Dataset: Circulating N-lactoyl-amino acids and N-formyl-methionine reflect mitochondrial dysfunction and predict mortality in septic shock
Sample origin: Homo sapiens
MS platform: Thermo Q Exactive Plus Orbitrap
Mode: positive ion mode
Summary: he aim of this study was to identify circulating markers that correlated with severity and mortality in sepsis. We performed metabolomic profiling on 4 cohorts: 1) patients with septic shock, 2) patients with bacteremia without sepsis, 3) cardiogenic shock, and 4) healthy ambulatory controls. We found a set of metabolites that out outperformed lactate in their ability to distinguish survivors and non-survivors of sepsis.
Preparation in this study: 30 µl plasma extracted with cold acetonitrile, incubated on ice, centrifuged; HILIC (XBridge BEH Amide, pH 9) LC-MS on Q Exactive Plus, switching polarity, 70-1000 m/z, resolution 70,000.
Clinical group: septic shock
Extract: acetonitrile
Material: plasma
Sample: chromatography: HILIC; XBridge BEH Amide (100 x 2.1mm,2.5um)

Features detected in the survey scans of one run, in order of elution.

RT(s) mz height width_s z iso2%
261 191.114 2.0e5 6 - -
261 215.064 1.8e5 6 - -
261 155.042 1.7e5 6 - -
261 263.139 1.7e5 6 - -
261 289.060 1.6e5 5 - -
261 137.069 1.5e5 12 - -
261 396.043 1.2e5 10 - -
261 159.076 1.1e5 7 - -
261 561.072 9.8e4 5 - -
261 519.088 9.2e4 5 - -
261 473.064 8.8e4 5 - -
261 123.055 7.8e4 29 - -
261 169.061 7.3e4 7 - -
261 238.107 6.9e4 15 - -
261 543.280 6.3e4 6 - -
261 171.016 5.6e4 5 - -
261 162.022 5.1e4 5 - -
261 546.254 4.9e4 6 - -
261 374.035 4.7e4 5 - -
262 186.087 3.2e5 5 - -
262 288.159 3.0e5 16 1 -
262 267.155 2.8e5 5 - -
262 87.044 2.1e5 6 - -
262 159.113 2.0e5 7 - -
262 400.269 1.2e5 7 - -
262 606.348 9.1e4 7 - -
262 632.400 7.7e4 6 - -
262 403.320 6.3e4 5 - -
263 163.096 1.0e6 5 - -
263 191.091 5.0e5 6 - -
263 268.090 4.9e5 7 - -
263 278.033 2.7e5 6 - -
263 254.159 2.4e5 5 - -
263 304.161 2.0e5 7 - -
263 247.058 2.0e5 5 - -
263 284.064 1.4e5 7 - -
263 637.355 8.3e4 6 1 -
263 103.075 7.8e4 5 - -
263 293.135 5.2e4 7 - -
265 340.196 9.4e5 5 1 -
265 152.070 8.9e5 5 1 -
265 160.097 7.8e5 6 1 -
265 165.013 3.7e5 10 - -
265 279.134 1.4e5 7 - -
265 223.091 1.3e5 5 - -
265 220.081 1.1e5 7 - -
265 321.996 1.1e5 6 - -
265 245.073 1.0e5 4 - -
265 234.087 9.7e4 8 - -
265 292.174 7.3e4 6 - -
265 242.063 7.1e4 5 - -
265 277.096 7.0e4 5 - -
265 135.044 6.3e4 5 - -
265 769.363 5.1e4 5 - -
265 228.994 4.7e4 8 - -
266 176.066 1.1e6 7 1 -
266 221.092 9.8e5 8 - -
266 199.063 6.4e5 7 1 -
266 80.049 6.3e5 140 1 -
266 159.149 4.1e5 11 1 -
266 243.074 3.1e5 6 - -
266 171.113 1.7e5 7 - -
266 288.101 1.7e5 6 - -
266 234.024 1.5e5 7 - -
266 173.128 1.5e5 7 - -
266 317.149 1.3e5 7 - -
266 82.945 1.2e5 26 - -
266 158.081 1.1e5 7 - -
266 237.087 1.0e5 7 - -
266 115.075 9.3e4 7 - -
266 431.109 9.2e4 5 - -
266 291.191 9.1e4 5 - -
266 222.121 8.2e4 7 - -
266 197.078 7.9e4 5 - -
266 274.165 7.5e4 10 - -
266 265.056 6.5e4 6 - -
266 444.133 6.2e4 7 - -
266 787.602 4.9e4 11 - -
267 221.045 4.2e5 7 - -
267 265.118 2.5e5 5 - -
267 337.175 2.4e5 12 1 -
267 275.123 2.2e5 7 - -
267 188.128 1.5e5 7 - -
267 319.165 1.3e5 6 - -
267 297.105 1.1e5 8 - -
267 257.113 7.7e4 6 - -
267 175.086 7.4e4 7 - -
267 127.050 7.3e4 7 - -
267 174.076 6.1e4 6 - -
268 132.097 6.0e5 7 - -
268 172.097 6.0e5 7 1 -
268 80.948 3.1e5 25 - -
268 348.103 2.4e5 6 - -
268 148.097 2.3e5 6 - -
268 163.107 2.1e5 6 - -
268 164.070 1.0e5 11 - -
268 156.065 9.4e4 5 - -
268 105.065 7.7e4 5 - -
268 112.076 6.1e4 19 - -
268 141.066 6.0e4 11 - -
268 96.922 5.8e4 17 - -
268 82.065 5.8e4 6 - -
268 237.019 5.7e4 5 - -
268 203.081 5.6e4 5 - -
268 142.122 5.3e4 19 - -
268 675.322 4.7e4 7 - -
269 88.076 1.0e6 12 1 -
269 204.086 9.4e5 8 1 -
269 186.112 8.6e5 6 1 -
269 104.106 8.2e5 5 - -
269 122.081 7.0e5 7 - -
269 295.086 4.5e5 6 - -
269 206.040 3.2e5 5 - -
269 138.055 3.0e5 8 - -
269 198.974 2.1e5 5 - -
269 162.076 2.1e5 7 - -
269 353.191 2.1e5 7 - -
269 155.010 1.4e5 5 - -
269 363.154 9.5e4 16 - -
269 308.134 9.4e4 6 - -
269 324.080 8.0e4 7 - -
269 242.113 7.0e4 8 - -
269 120.066 6.9e4 8 - -
269 137.071 6.3e4 19 - -
269 291.120 5.5e4 11 - -
269 223.100 5.1e4 10 - -
269 162.022 5.1e4 14 - -
271 129.102 5.4e5 7 1 -
271 175.058 4.7e5 7 - -
271 186.076 3.8e5 7 - -
271 182.102 3.1e5 5 - -
271 184.058 1.9e5 6 - -
271 199.058 1.9e5 5 - -
271 147.085 1.7e5 5 - -
271 126.055 1.2e5 14 - -
271 74.071 1.2e5 6 - -
271 120.102 9.2e4 7 - -
271 111.055 8.9e4 19 - -
271 230.139 8.6e4 8 - -
271 226.107 8.4e4 6 - -
271 346.222 8.1e4 7 - -
271 147.065 7.5e4 5 - -
271 130.097 7.5e4 7 - -
271 151.084 7.0e4 5 - -
271 127.086 6.2e4 19 - -
271 95.060 6.1e4 12 - -
271 73.076 5.7e4 17 - -
271 470.094 5.7e4 10 - -
271 272.074 5.6e4 5 - -
272 260.053 1.0e6 8 1 7
272 148.043 1.0e6 5 - -
272 114.055 6.8e5 7 - -
272 165.076 4.4e5 5 - -
272 132.066 4.3e5 7 - -
272 87.063 2.5e5 5 - -
272 144.066 2.4e5 10 - -
272 121.040 2.3e5 5 - -
272 371.148 1.5e5 5 - -
272 506.201 1.4e5 7 - -
272 251.981 1.3e5 8 - -
272 154.047 1.3e5 5 - -
272 359.124 1.1e5 8 - -
272 195.087 9.8e4 8 - -
272 96.044 9.6e4 37 - -
272 398.253 7.5e4 8 - -
272 230.054 7.5e4 7 - -
272 140.047 7.1e4 5 - -
272 228.048 6.8e4 6 - -
272 93.045 6.5e4 6 - -
272 284.020 6.5e4 8 - -
272 190.045 6.3e4 17 - -
272 364.166 6.0e4 6 - -
272 253.978 5.9e4 7 - -
273 194.022 1.1e6 6 1 -
273 102.037 6.3e5 6 - -
273 204.044 4.1e5 7 - -
273 162.014 3.6e5 5 - -
273 85.028 3.3e5 6 - -
273 200.128 2.8e5 7 - -
273 158.117 2.4e5 7 - -
273 306.001 2.1e5 7 - -
273 146.027 1.7e5 6 - -
273 175.071 1.6e5 6 - -
273 215.064 1.5e5 6 - -
273 365.055 1.4e5 6 - -
273 188.035 1.1e5 5 - -
273 178.008 1.1e5 5 - -
273 262.091 8.0e4 5 - -
273 105.000 7.6e4 7 - -
273 105.052 6.9e4 5 - -
273 118.032 6.9e4 5 - -
273 220.151 6.9e4 6 - -
273 209.996 6.5e4 6 - -
273 105.037 6.5e4 6 - -
273 74.023 6.4e4 6 - -
274 222.097 6.4e5 11 - -
274 87.026 5.3e5 6 - -
274 151.058 5.3e5 6 - -
274 224.112 5.3e5 6 - -
274 150.052 5.3e5 6 - -
274 150.053 4.4e5 5 - -
274 262.038 4.0e5 10 - -
274 150.063 2.9e5 6 - -
274 151.055 2.4e5 6 - -
274 262.068 2.4e5 5 - -
274 134.031 1.7e5 6 - -
274 133.037 1.6e5 6 - -
274 133.026 1.6e5 5 - -
274 150.067 1.4e5 5 - -
274 228.117 1.4e5 5 - -
274 166.053 1.4e5 6 - -
274 408.098 1.3e5 8 - -
274 433.070 1.3e5 6 - -
274 366.095 1.1e5 11 - -
274 133.036 9.8e4 10 - -
274 150.048 9.7e4 4 - -
274 189.123 9.4e4 11 - -
274 159.065 9.1e4 7 - -
274 243.139 9.1e4 5 - -
274 203.052 7.8e4 7 - -
274 195.113 7.3e4 5 - -
274 353.170 6.3e4 10 - -
274 240.120 6.1e4 5 - -
274 85.011 5.8e4 7 - -
274 88.022 5.6e4 8 - -
275 243.183 3.0e5 5 - -
275 104.142 2.9e5 6 - -
275 507.147 1.4e5 7 - -
275 196.985 1.1e5 6 - -
277 350.121 6.1e5 12 1 -
277 520.217 2.9e5 7 - -
277 356.141 2.5e5 10 - -
277 502.191 2.1e5 8 1 -
277 396.042 1.8e5 6 - -
277 685.219 1.6e5 6 1 -
277 563.350 1.5e5 10 1 -
277 390.009 1.1e5 8 - -
277 379.201 8.6e4 12 - -
278 328.139 8.3e5 10 1 8
278 128.070 8.3e5 6 - -
278 242.067 8.3e5 7 2 -
278 374.035 6.8e5 7 1 -
278 100.076 5.1e5 6 - -
278 111.044 3.6e5 6 - -
278 418.024 3.1e5 6 - -
278 209.003 2.9e5 16 - -
278 440.006 2.5e5 8 - -
278 561.072 2.3e5 8 1 39
278 334.159 2.3e5 10 - -
278 102.091 2.2e5 5 - -
278 689.127 1.4e5 4 - -
278 519.088 1.4e5 7 - -
278 282.179 1.1e5 5 - -
278 423.125 1.1e5 6 - -
278 389.131 8.3e4 11 - -
278 367.149 6.3e4 6 - -
278 184.037 5.5e4 10 - -
279 273.121 3.2e5 5 - -
279 236.162 1.7e5 5 - -
279 206.066 5.9e4 19 - -
279 476.176 4.9e4 6 - -
280 156.042 9.7e5 7 1 10
280 212.091 6.9e5 7 - -
280 281.198 5.8e5 6 2 -
280 317.207 2.0e5 5 - -
280 418.170 2.0e5 7 - -
280 222.183 1.8e5 6 - -
280 128.953 1.3e5 7 - -
280 195.065 8.8e4 8 - -
280 294.213 8.2e4 5 - -
280 315.105 6.7e4 11 - -
280 562.321 6.2e4 7 - -
280 93.021 5.6e4 20 - -
281 495.224 5.8e5 5 1 -
281 98.096 1.5e5 6 - -
281 247.201 8.7e4 8 - -
283 201.984 4.2e5 6 - -
283 414.024 6.5e4 8 - -
284 105.104 9.6e5 12 1 -
284 91.054 7.8e5 4 - -
284 88.076 5.4e5 11 - -
284 293.056 5.1e5 7 - -
284 98.096 4.5e5 5 - -
284 178.086 3.0e5 6 - -
284 177.134 2.8e5 8 - -
284 433.031 2.5e5 7 - -
284 245.947 2.4e5 12 - -
284 271.074 1.8e5 10 - -
284 386.116 1.1e5 18 - -
284 536.212 8.7e4 7 - -
284 132.065 6.3e4 17 - -
284 449.005 6.1e4 7 - -
284 431.066 5.8e4 6 - -
285 378.145 7.4e5 12 - -
285 244.079 6.1e5 12 1 -
285 104.142 5.3e5 6 - -
285 104.119 4.1e5 7 - -
285 104.096 4.0e5 7 - -
285 228.010 3.7e5 8 - -
285 380.095 2.4e5 7 - -
285 243.183 2.4e5 7 - -
285 427.023 1.9e5 7 - -
285 148.114 1.9e5 19 - -
285 408.098 1.6e5 8 - -
285 243.984 9.9e4 6 - -
285 402.076 9.6e4 6 - -
285 612.139 9.2e4 5 - -
285 224.998 9.2e4 19 - -
285 535.173 8.0e4 6 - -
285 242.019 8.0e4 6 - -
285 396.068 6.6e4 4 - -
285 222.097 6.4e4 5 - -
285 267.059 5.8e4 5 - -
285 251.196 5.5e4 12 - -
285 207.059 5.4e4 12 - -
285 217.107 5.2e4 14 - -
286 134.117 7.8e5 8 - -
286 118.065 6.4e5 8 - -
286 204.063 5.9e5 6 1 -
286 121.065 4.3e5 7 - -
286 107.049 2.5e5 8 - -
286 103.054 2.3e5 7 - -
286 348.068 2.1e5 8 - -
286 137.060 2.1e5 7 - -
286 126.066 1.8e5 6 - -
286 258.108 1.6e5 6 - -
286 307.026 1.3e5 11 - -
286 375.139 1.2e5 7 - -
286 539.186 1.1e5 5 - -
286 260.053 1.1e5 13 - -
286 799.108 1.0e5 6 - -
286 309.030 9.1e4 7 - -
286 164.070 8.9e4 9 - -
286 349.072 8.8e4 8 - -
287 183.078 3.5e5 7 - -
287 134.060 2.3e5 9 - -
287 190.025 1.8e5 6 - -
287 109.065 9.9e4 8 - -
287 565.261 8.3e4 5 - -
287 363.154 8.2e4 12 - -
287 220.037 7.2e4 6 - -
289 372.066 8.0e5 5 - -
289 490.174 5.6e5 7 1 -
289 512.156 3.1e5 6 1 -
289 246.095 2.9e5 7 - -
289 407.075 2.1e5 7 - -
289 408.073 2.0e5 6 - -
289 241.079 2.0e5 8 - -
289 168.044 2.0e5 8 - -
289 387.150 1.9e5 6 - -
289 390.105 1.8e5 6 - -
289 379.149 1.5e5 12 - -
289 219.097 1.1e5 9 - -
289 189.019 9.6e4 7 - -
289 383.057 9.2e4 7 - -
289 281.030 7.4e4 5 - -
289 201.159 7.3e4 9 - -
289 199.001 7.0e4 45 - -
289 147.113 6.9e4 13 - -
289 189.123 6.5e4 8 - -
290 137.079 1.0e6 5 - -
290 328.102 9.8e5 6 1 -
290 174.087 7.3e5 6 - -
290 122.081 7.3e5 14 - -
290 391.101 6.0e5 8 - -
290 246.108 4.2e5 7 - -
290 201.984 4.2e5 7 - -
290 196.023 3.6e5 8 - -
290 174.112 2.1e5 15 - -
290 169.058 2.1e5 6 - -
290 90.091 1.8e5 18 - -
290 269.161 1.6e5 5 - -
290 187.107 1.3e5 8 - -
290 223.966 1.2e5 11 - -
290 144.009 1.1e5 6 - -
290 374.253 9.5e4 5 - -
290 191.103 9.5e4 5 - -
290 213.084 8.0e4 5 - -
290 337.175 7.1e4 15 - -
290 167.037 5.9e4 5 - -
290 344.158 5.0e4 7 - -
291 386.155 1.0e6 6 1 -
291 158.067 8.9e5 12 1 -
291 116.082 8.3e5 7 - -
291 180.088 4.6e5 6 - -
291 497.081 3.1e5 5 - -
291 129.066 3.0e5 38 - -
291 175.071 2.9e5 7 - -
291 162.050 1.8e5 8 - -
291 147.076 1.8e5 9 - -
291 110.060 1.7e5 8 - -
291 125.071 1.7e5 40 - -
291 307.095 1.3e5 5 - -
291 261.119 1.3e5 5 - -
291 157.097 1.2e5 9 - -
291 319.063 1.1e5 6 - -
291 475.192 9.2e4 5 - -
291 261.068 7.8e4 6 - -
291 765.333 7.5e4 6 - -
291 112.050 5.5e4 14 - -
